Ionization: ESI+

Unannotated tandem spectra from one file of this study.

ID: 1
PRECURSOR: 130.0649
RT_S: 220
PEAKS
m/z 84.0443; rel 6
m/z 98.9752; rel 62
m/z 103.0541; rel 14
m/z 116.9858; rel 59
m/z 130.0650; rel 999
END

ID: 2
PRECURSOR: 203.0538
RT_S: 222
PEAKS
m/z 75.9357; rel 58
m/z 89.8617; rel 47
m/z 117.0443; rel 53
m/z 119.0193; rel 55
m/z 185.0791; rel 999
m/z 203.0538; rel 691
END

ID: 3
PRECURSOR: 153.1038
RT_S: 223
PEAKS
m/z 93.0699; rel 9
m/z 97.0919; rel 43
m/z 98.9754; rel 302
m/z 102.9683; rel 63
m/z 116.9860; rel 321
m/z 120.9788; rel 53
m/z 123.0953; rel 16
m/z 125.1093; rel 331
m/z 134.9965; rel 258
m/z 138.9894; rel 54
m/z 140.0020; rel 9
m/z 153.1040; rel 999
END

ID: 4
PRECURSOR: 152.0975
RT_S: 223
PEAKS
m/z 96.0857; rel 33
m/z 97.0920; rel 15
m/z 98.9754; rel 18
m/z 110.0601; rel 12
m/z 116.9860; rel 20
m/z 124.1029; rel 821
m/z 134.9966; rel 14
m/z 152.0977; rel 999
END

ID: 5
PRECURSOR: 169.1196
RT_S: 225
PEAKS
m/z 98.9753; rel 13
m/z 100.9713; rel 15
m/z 104.9635; rel 13
m/z 106.9434; rel 12
m/z 109.0649; rel 13
m/z 116.9861; rel 41
m/z 118.9821; rel 15
m/z 118.9901; rel 11
m/z 123.0803; rel 18
m/z 136.9539; rel 18
m/z 136.9927; rel 15
m/z 137.0190; rel 115
m/z 137.0595; rel 13
m/z 151.0393; rel 13
m/z 154.9647; rel 57
m/z 155.0294; rel 999
m/z 166.9644; rel 11
m/z 169.1199; rel 398
END

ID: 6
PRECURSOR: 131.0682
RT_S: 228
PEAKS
m/z 98.9755; rel 999
m/z 104.0577; rel 11
m/z 116.9860; rel 574
m/z 131.0686; rel 359
END

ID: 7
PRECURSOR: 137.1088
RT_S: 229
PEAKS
m/z 104.9634; rel 7
m/z 109.0920; rel 6
m/z 137.1091; rel 999
END

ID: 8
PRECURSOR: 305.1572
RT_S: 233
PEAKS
m/z 305.1574; rel 999
END

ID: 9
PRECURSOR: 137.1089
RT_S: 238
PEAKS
m/z 81.0699; rel 8
m/z 90.9477; rel 19
m/z 104.9634; rel 36
m/z 108.9583; rel 8
m/z 109.0921; rel 7
m/z 122.9740; rel 19
m/z 137.1089; rel 999
END

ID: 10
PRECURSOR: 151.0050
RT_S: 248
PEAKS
m/z 90.9477; rel 70
m/z 95.0792; rel 20
m/z 96.0855; rel 74
m/z 97.0918; rel 27
m/z 100.9714; rel 27
m/z 100.9795; rel 20
m/z 102.9477; rel 30
m/z 104.9633; rel 129
m/z 118.9820; rel 25
m/z 119.0189; rel 75
m/z 122.0886; rel 41
m/z 122.9739; rel 88
m/z 123.0964; rel 260
m/z 124.1027; rel 999
m/z 133.0346; rel 22
m/z 134.9965; rel 12
m/z 136.9924; rel 12
m/z 137.0295; rel 42
END

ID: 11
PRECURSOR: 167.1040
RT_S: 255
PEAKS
m/z 98.9754; rel 881
m/z 102.9683; rel 57
m/z 116.9860; rel 999
m/z 120.9789; rel 69
m/z 131.0016; rel 20
m/z 134.9966; rel 780
m/z 138.9895; rel 58
m/z 140.0020; rel 33
m/z 149.0123; rel 21
m/z 152.9693; rel 21
m/z 153.0071; rel 144
m/z 157.0001; rel 11
m/z 158.0126; rel 46
END

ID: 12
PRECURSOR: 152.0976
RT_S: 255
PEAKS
m/z 96.0857; rel 76
m/z 97.0920; rel 27
m/z 98.9754; rel 13
m/z 110.0601; rel 10
m/z 116.9859; rel 11
m/z 122.0888; rel 36
m/z 124.1029; rel 999
m/z 134.9965; rel 11
m/z 152.0978; rel 153
END

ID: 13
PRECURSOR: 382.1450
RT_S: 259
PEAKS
m/z 178.1104; rel 10
m/z 180.7909; rel 6
m/z 186.0740; rel 6
m/z 248.0868; rel 35
m/z 249.0953; rel 113
m/z 250.1033; rel 10
m/z 262.1031; rel 522
m/z 263.1107; rel 80
m/z 291.1061; rel 11
m/z 294.0933; rel 31
m/z 329.1213; rel 9
m/z 333.1174; rel 5
m/z 347.1314; rel 20
m/z 353.1467; rel 70
m/z 363.7720; rel 6
m/z 364.1285; rel 23
m/z 382.1451; rel 999
END

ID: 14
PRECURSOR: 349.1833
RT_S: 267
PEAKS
m/z 349.1833; rel 999
END

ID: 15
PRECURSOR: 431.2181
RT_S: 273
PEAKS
m/z 381.1813; rel 55
m/z 413.2076; rel 728
m/z 414.2111; rel 76
m/z 431.2180; rel 999
END

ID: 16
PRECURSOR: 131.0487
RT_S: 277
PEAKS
m/z 98.9754; rel 999
m/z 103.0543; rel 121
m/z 116.9859; rel 547
m/z 131.0492; rel 49
END

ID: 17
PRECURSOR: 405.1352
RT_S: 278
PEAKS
m/z 271.0779; rel 10
m/z 285.0930; rel 66
m/z 360.1290; rel 25
m/z 387.1086; rel 15
m/z 405.1354; rel 999
END

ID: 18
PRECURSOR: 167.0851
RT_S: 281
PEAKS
m/z 93.9559; rel 37
m/z 98.9753; rel 926
m/z 102.9681; rel 96
m/z 104.9480; rel 20
m/z 116.9858; rel 999
m/z 120.9787; rel 81
m/z 131.0016; rel 24
m/z 134.9587; rel 57
m/z 134.9963; rel 748
m/z 138.9892; rel 72
m/z 140.0018; rel 38
m/z 149.0120; rel 29
m/z 152.0619; rel 107
m/z 152.9691; rel 109
m/z 153.0069; rel 132
m/z 158.0123; rel 51
m/z 165.0697; rel 101
m/z 167.0854; rel 145
END

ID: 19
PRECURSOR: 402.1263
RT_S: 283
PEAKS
m/z 248.0920; rel 19
m/z 249.0952; rel 340
m/z 263.1113; rel 22
m/z 274.9678; rel 72
m/z 323.0636; rel 22
m/z 341.0746; rel 52
m/z 347.0631; rel 134
m/z 355.0898; rel 50
m/z 361.0784; rel 105
m/z 365.0738; rel 320
m/z 365.1423; rel 26
m/z 379.0893; rel 298
m/z 382.1497; rel 52
m/z 383.0858; rel 60
m/z 383.1531; rel 999
m/z 384.1574; rel 51
m/z 397.0998; rel 95
m/z 402.1273; rel 26
END

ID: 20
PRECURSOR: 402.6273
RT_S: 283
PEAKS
m/z 233.9650; rel 113
m/z 249.0953; rel 322
m/z 274.9684; rel 43
m/z 275.9754; rel 277
m/z 338.1461; rel 31
m/z 341.0735; rel 57
m/z 347.0636; rel 117
m/z 355.0886; rel 60
m/z 361.0788; rel 82
m/z 365.0736; rel 320
m/z 365.1414; rel 30
m/z 366.0764; rel 41
m/z 379.0892; rel 326
m/z 380.0928; rel 49
m/z 383.0860; rel 53
m/z 383.1530; rel 999
m/z 384.1563; rel 187
m/z 397.1000; rel 94
END

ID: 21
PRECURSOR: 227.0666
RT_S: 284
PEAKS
m/z 98.9755; rel 769
m/z 102.9684; rel 902
m/z 116.9861; rel 760
m/z 120.9790; rel 999
m/z 128.9858; rel 134
m/z 134.9966; rel 825
m/z 138.9895; rel 823
m/z 146.9967; rel 72
m/z 148.0720; rel 45
m/z 149.0123; rel 61
m/z 152.9694; rel 222
m/z 153.0069; rel 70
m/z 157.0004; rel 54
m/z 175.0910; rel 162
m/z 180.0458; rel 64
m/z 194.9798; rel 44
m/z 217.1016; rel 52
m/z 220.0839; rel 73
END

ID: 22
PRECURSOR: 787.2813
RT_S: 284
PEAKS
m/z 241.9891; rel 11
m/z 285.0930; rel 12
m/z 304.2707; rel 11
m/z 404.1348; rel 15
m/z 405.1349; rel 999
m/z 477.8899; rel 11
m/z 536.1139; rel 10
m/z 597.8182; rel 12
m/z 621.5127; rel 13
m/z 783.6146; rel 13
END

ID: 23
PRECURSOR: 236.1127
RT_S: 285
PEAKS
m/z 106.9632; rel 13
m/z 110.9296; rel 13
m/z 117.0548; rel 21
m/z 118.9513; rel 15
m/z 130.9629; rel 123
m/z 147.9659; rel 15
m/z 148.9737; rel 269
m/z 159.0654; rel 668
m/z 171.9655; rel 30
m/z 172.9094; rel 12
m/z 177.0071; rel 17
m/z 189.9764; rel 999
m/z 195.0180; rel 21
m/z 203.9919; rel 52
m/z 207.9869; rel 341
m/z 212.9923; rel 48
END

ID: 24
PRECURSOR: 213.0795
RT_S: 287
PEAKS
m/z 93.0587; rel 17
m/z 98.9755; rel 37
m/z 102.9683; rel 40
m/z 116.9859; rel 47
m/z 120.9788; rel 38
m/z 121.0284; rel 999
m/z 134.9586; rel 24
m/z 134.9964; rel 40
m/z 138.9893; rel 34
m/z 149.0121; rel 27
m/z 152.0554; rel 17
m/z 152.9693; rel 21
m/z 166.9848; rel 89
m/z 180.9999; rel 39
m/z 181.0538; rel 25
m/z 181.0859; rel 25
m/z 199.0108; rel 22
m/z 213.0806; rel 29
END

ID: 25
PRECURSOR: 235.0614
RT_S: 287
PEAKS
m/z 115.0408; rel 168
m/z 137.1013; rel 77
m/z 143.0104; rel 109
m/z 150.9697; rel 103
m/z 161.0292; rel 87
m/z 179.0403; rel 349
m/z 206.9890; rel 465
m/z 213.9534; rel 94
m/z 235.0614; rel 999
END

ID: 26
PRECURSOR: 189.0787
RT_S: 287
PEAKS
m/z 130.0654; rel 999
m/z 172.0759; rel 186
m/z 189.0788; rel 54
END

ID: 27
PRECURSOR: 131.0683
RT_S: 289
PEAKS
m/z 98.9754; rel 999
m/z 116.9860; rel 457
m/z 131.0685; rel 375
END

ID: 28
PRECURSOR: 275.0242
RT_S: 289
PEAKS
m/z 116.1309; rel 28
m/z 130.0651; rel 65
m/z 143.0731; rel 537
m/z 163.8215; rel 27
m/z 188.9872; rel 48
m/z 204.9824; rel 128
m/z 206.9988; rel 59
m/z 215.0029; rel 48
m/z 217.0186; rel 370
m/z 222.9931; rel 115
m/z 230.9982; rel 999
m/z 232.0004; rel 56
m/z 246.1093; rel 30
m/z 249.0083; rel 178
m/z 251.9949; rel 33
m/z 262.0176; rel 46
m/z 267.0195; rel 34
END

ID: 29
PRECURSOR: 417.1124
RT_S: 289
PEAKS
m/z 160.0711; rel 30
m/z 161.0795; rel 28
m/z 174.0229; rel 45
m/z 174.0916; rel 466
m/z 175.0948; rel 353
m/z 176.0981; rel 164
m/z 192.0331; rel 255
m/z 210.0437; rel 43
m/z 218.0488; rel 29
m/z 220.0648; rel 89
m/z 228.0334; rel 78
m/z 246.0441; rel 999
m/z 247.0472; rel 26
m/z 255.1425; rel 81
m/z 256.1444; rel 43
m/z 260.0589; rel 24
m/z 264.0546; rel 474
m/z 352.1465; rel 24
END

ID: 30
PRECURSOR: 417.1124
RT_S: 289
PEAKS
m/z 160.0711; rel 30
m/z 161.0795; rel 28
m/z 174.0229; rel 45
m/z 174.0916; rel 466
m/z 175.0948; rel 353
m/z 176.0981; rel 164
m/z 192.0331; rel 255
m/z 210.0437; rel 43
m/z 218.0488; rel 29
m/z 220.0648; rel 89
m/z 228.0334; rel 78
m/z 246.0441; rel 999
m/z 247.0472; rel 26
m/z 255.1425; rel 81
m/z 256.1444; rel 43
m/z 260.0589; rel 24
m/z 264.0546; rel 474
m/z 352.1465; rel 24
END
